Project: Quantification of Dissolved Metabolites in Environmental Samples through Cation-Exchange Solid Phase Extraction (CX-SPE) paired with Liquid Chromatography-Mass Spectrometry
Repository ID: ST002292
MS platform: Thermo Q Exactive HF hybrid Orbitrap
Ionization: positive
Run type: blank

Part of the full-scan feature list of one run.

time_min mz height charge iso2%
9.06 381.109 4.3e4 - -
9.06 180.109 2.3e4 - -
9.06 174.087 2.1e4 - -
9.06 313.996 2.1e4 - -
9.08 466.990 2.7e4 - -
9.08 218.936 2.0e4 - -
9.08 170.027 1.7e4 - -
9.08 88.022 1.7e4 - -
9.09 177.113 6.5e4 - -
9.09 89.035 3.9e4 - -
9.09 100.040 2.6e4 - -
9.11 143.118 5.6e4 - -
9.11 130.050 2.9e4 - -
9.11 139.988 2.2e4 - -
9.11 136.971 2.1e4 - -
9.13 210.113 2.4e4 - -
9.13 180.102 2.2e4 - -
9.13 298.176 2.0e4 - -
9.13 98.985 1.8e4 - -
9.14 349.994 9.0e4 - -
9.14 561.083 7.2e4 1 87
9.14 351.991 6.5e4 - -
9.14 368.601 4.9e4 - -
9.14 474.646 3.3e4 - -
9.14 212.901 3.1e4 - -
9.14 619.041 2.5e4 - -
9.16 294.033 1.0e5 - -
9.16 407.953 4.6e4 - -
9.16 409.950 4.2e4 - -
9.16 456.537 3.6e4 - -
9.16 621.038 2.9e4 - -
9.16 532.103 2.6e4 - -
9.16 154.086 2.3e4 - -
9.16 590.062 2.0e4 - -
9.16 608.667 2.0e4 - -
9.16 293.039 1.9e4 - -
9.16 262.143 1.9e4 - -
9.16 150.112 1.8e4 - -
9.16 448.193 1.6e4 - -
9.17 82.945 6.6e4 - -
